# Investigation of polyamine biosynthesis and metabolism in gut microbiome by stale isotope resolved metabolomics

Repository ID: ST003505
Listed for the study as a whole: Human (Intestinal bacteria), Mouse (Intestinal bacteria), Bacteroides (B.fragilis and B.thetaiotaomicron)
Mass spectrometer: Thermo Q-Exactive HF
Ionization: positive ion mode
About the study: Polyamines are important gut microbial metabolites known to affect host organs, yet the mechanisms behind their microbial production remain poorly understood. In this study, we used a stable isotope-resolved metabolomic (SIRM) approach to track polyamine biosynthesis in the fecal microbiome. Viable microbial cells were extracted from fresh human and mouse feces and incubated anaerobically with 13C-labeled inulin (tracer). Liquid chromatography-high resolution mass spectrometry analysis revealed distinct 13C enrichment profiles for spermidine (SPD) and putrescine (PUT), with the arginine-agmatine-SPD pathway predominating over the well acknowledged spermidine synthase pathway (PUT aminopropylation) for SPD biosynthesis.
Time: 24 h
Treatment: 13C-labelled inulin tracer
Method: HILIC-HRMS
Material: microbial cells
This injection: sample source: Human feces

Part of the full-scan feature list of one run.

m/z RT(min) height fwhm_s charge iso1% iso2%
645.328 2.15 2.1e5 7 - - -
501.267 2.15 2.0e5 7 - - -
248.124 2.19 2.6e5 11 - - -
401.287 2.19 2.6e5 10 - - -
258.108 2.19 2.5e5 9 - - -
361.245 2.19 2.4e5 10 - - -
568.457 2.24 3.8e5 6 1 30 -
347.229 2.24 3.8e5 14 - - -
387.271 2.24 3.2e5 12 - - -
214.050 2.25 1.9e6 7 1 13 -
148.043 2.25 1.9e6 10 - - -
161.092 2.25 1.7e6 14 1 8 23
300.199 2.25 1.4e6 6 2 40 -
176.092 2.25 1.4e6 14 1 9 -
187.108 2.25 1.1e6 16 - - -
204.087 2.25 1.0e6 14 - - -
168.077 2.25 1.0e6 9 - - -
277.139 2.25 9.9e5 8 - - -
191.103 2.25 8.8e5 15 - - -
184.073 2.25 7.7e5 6 - - -
159.065 2.25 7.6e5 11 - - -
200.094 2.25 5.3e5 12 - - -
124.087 2.25 5.0e5 5 - - -
253.118 2.25 4.8e5 16 1 17 -
198.087 2.25 4.6e5 9 - - -
258.170 2.25 4.4e5 4 - - -
119.086 2.25 4.3e5 11 - - -
315.043 2.25 4.3e5 8 - - -
219.097 2.25 4.1e5 7 - - -
123.081 2.25 3.4e5 4 - - -
190.047 2.25 3.3e5 14 - - -
221.113 2.25 3.3e5 9 - - -
204.098 2.25 3.1e5 14 - - -
231.097 2.25 3.1e5 9 - - -
186.112 2.25 2.8e5 11 - - -
281.138 2.25 2.6e5 13 - - -
233.971 2.25 2.3e5 6 - - -
164.102 2.25 2.3e5 7 - - -
113.000 2.25 2.2e5 13 - - -
187.037 2.25 2.1e5 10 - - -
217.082 2.25 2.1e5 16 - - -
172.116 2.25 2.1e5 3 - - -
434.347 2.25 2.0e5 8 - - -
178.053 2.25 2.0e5 14 - - -
393.286 2.26 6.6e5 7 - - -
242.150 2.26 3.9e5 10 - - -
448.233 2.26 3.5e5 10 - - -
359.240 2.26 2.1e5 12 - - -
158.154 2.26 2.1e5 10 - - -
548.231 2.33 2.6e5 7 - - -
485.289 2.33 2.5e5 11 - - -
135.080 2.33 2.2e5 14 - - -
502.316 2.33 9.2e5 14 - - -
199.987 2.34 3.9e5 10 - - -
244.227 2.34 2.4e5 13 - - -
197.128 2.34 1.0e6 13 1 12 -
229.100 2.34 6.8e5 10 - - -
217.010 2.34 3.6e5 12 - - -
372.101 2.34 2.3e5 6 - - -
351.243 2.35 2.6e5 8 - - -
198.185 2.36 4.5e5 13 - - -
87.081 2.36 4.4e5 11 - - -
134.023 2.37 3.0e5 3 - - -
357.716 2.37 2.0e5 5 - - -
441.788 2.37 2.6e5 8 - - -
359.315 2.37 2.6e5 14 - - -
102.125 2.38 6.5e5 2 - - -
101.096 2.38 4.7e5 9 - - -
134.022 2.38 3.5e5 8 - - -
471.361 2.38 2.8e5 7 - - -
135.026 2.41 4.4e5 8 - - -
362.986 2.41 4.0e5 4 - - -
276.134 2.41 2.6e5 8 - - -
140.107 2.42 1.7e6 8 - - -
261.242 2.42 1.5e6 3 1 22 -
205.086 2.42 1.3e6 2 1 14 -
139.112 2.42 1.1e6 2 - - -
245.128 2.42 9.1e5 8 - - -
371.101 2.42 8.1e5 2 - - -
199.108 2.42 7.4e5 8 - - -
228.134 2.42 7.1e5 8 - - -
144.065 2.42 7.0e5 8 - - -
153.127 2.42 5.6e5 2 - - -
144.102 2.42 5.4e5 3 - - -
233.113 2.42 5.4e5 4 - - -
211.144 2.42 5.2e5 13 - - -
128.107 2.42 5.0e5 2 - - -
116.071 2.42 5.0e5 3 - - -
256.850 2.42 4.7e5 2 3 58 -
255.145 2.42 4.4e5 13 - - -
169.097 2.42 4.3e5 8 - - -
145.122 2.42 4.2e5 2 - - -
209.153 2.42 4.1e5 10 - - -
148.097 2.42 4.1e5 3 - - -
186.149 2.42 4.0e5 13 - - -
334.479 2.42 3.9e5 3 - - -
156.102 2.42 3.8e5 3 - - -
278.185 2.42 3.5e5 3 - - -
173.128 2.42 3.5e5 8 - - -
165.999 2.42 3.5e5 2 - - -
127.112 2.42 3.3e5 3 - - -
236.149 2.42 3.2e5 2 - - -
121.040 2.42 3.0e5 3 - - -
242.175 2.42 2.8e5 7 - - -
191.048 2.42 2.7e5 3 - - -
292.443 2.42 2.6e5 2 - - -
362.759 2.42 2.6e5 7 - - -
135.024 2.42 2.5e5 2 - - -
298.114 2.42 2.4e5 2 - - -
206.067 2.42 2.4e5 2 - - -
336.311 2.42 2.4e5 6 - - -
219.161 2.42 2.2e5 5 - - -
142.123 2.42 2.2e5 3 - - -
336.567 2.42 2.1e5 4 - - -
252.144 2.42 2.1e5 2 - - -
125.096 2.42 2.1e5 18 - - -
308.243 2.42 2.1e5 5 - - -
215.164 2.42 2.1e5 3 - - -
200.128 2.42 2.0e5 3 - - -
319.284 2.42 2.0e5 5 - - -
117.091 2.42 2.0e5 3 - - -
194.117 2.42 2.7e6 3 - - -
166.053 2.42 2.4e6 7 - - -
171.149 2.42 2.1e6 3 - - -
228.196 2.42 2.0e6 10 1 13 -
128.071 2.42 2.0e6 3 - - -
226.180 2.42 2.0e6 10 1 16 -
126.091 2.42 1.7e6 3 - - -
133.086 2.42 1.6e6 2 - - -
171.113 2.42 1.6e6 7 - - -
191.130 2.42 1.6e6 3 - - -
261.123 2.42 1.5e6 8 1 20 -
260.197 2.42 1.2e6 10 - - -
391.284 2.42 1.1e6 2 1 31 -
244.191 2.42 1.1e6 13 1 16 -
251.185 2.42 1.1e6 2 - - -
460.269 2.42 1.1e6 8 1 34 -
141.066 2.42 1.1e6 2 - - -
156.138 2.42 1.0e6 3 - - -
162.076 2.42 1.0e6 3 - - -
112.076 2.42 9.8e5 2 - - -
147.076 2.42 9.6e5 3 - - -
278.269 2.42 9.4e5 3 1 21 -
246.181 2.42 8.9e5 19 - - -
174.149 2.42 7.9e5 2 - - -
236.112 2.42 7.5e5 2 - - -
177.087 2.42 7.1e5 13 - - -
257.992 2.42 6.8e5 3 - - -
164.037 2.42 6.8e5 3 - - -
190.126 2.42 6.8e5 6 - - -
142.086 2.42 6.6e5 2 - - -
148.172 2.42 6.6e5 6 - - -
174.067 2.42 6.6e5 13 - - -
170.092 2.42 6.4e5 3 - - -
167.093 2.42 6.4e5 3 - - -
292.284 2.42 6.3e5 3 - - -
536.165 2.42 6.3e5 5 1 48 30
389.253 2.42 6.3e5 3 3 51 -
173.092 2.42 6.2e5 3 - - -
162.022 2.42 6.0e5 3 - - -
440.409 2.42 6.0e5 12 1 31 -
218.175 2.42 6.0e5 3 - - -
193.143 2.42 5.8e5 3 - - -
462.146 2.42 5.8e5 9 1 35 -
88.113 2.42 5.6e5 2 - - -
158.117 2.42 5.6e5 12 - - -
139.050 2.42 5.5e5 3 - - -
308.279 2.42 5.4e5 3 - - -
168.015 2.42 5.3e5 3 - - -
180.102 2.42 5.2e5 2 - - -
149.977 2.42 5.2e5 2 - - -
376.342 2.42 5.1e5 9 - - -
172.060 2.42 4.8e5 3 - - -
363.237 2.42 4.8e5 3 - - -
236.141 2.42 4.6e5 3 - - -
155.081 2.42 4.6e5 3 - - -
146.081 2.42 4.5e5 2 - - -
143.107 2.42 4.4e5 2 - - -
103.125 2.42 4.4e5 2 - - -
158.165 2.42 4.3e5 3 - - -
163.133 2.42 4.3e5 2 - - -
294.861 2.42 4.2e5 14 3 48 -
292.192 2.42 4.0e5 2 - - -
135.102 2.42 4.0e5 2 - - -
206.149 2.42 3.9e5 2 - - -
151.096 2.42 3.8e5 2 - - -
207.097 2.42 3.8e5 4 - - -
355.368 2.42 3.7e5 7 - - -
297.083 2.42 3.7e5 6 - - -
310.310 2.42 3.7e5 8 - - -
334.729 2.42 3.4e5 4 - - -
203.102 2.42 3.4e5 3 - - -
322.295 2.42 3.4e5 2 - - -
116.017 2.42 3.4e5 3 - - -
196.010 2.42 3.3e5 13 - - -
263.684 2.42 3.3e5 3 - - -
357.336 2.42 3.2e5 14 - - -
234.108 2.42 3.2e5 2 - - -
196.091 2.42 3.2e5 3 - - -
214.059 2.42 3.2e5 4 - - -
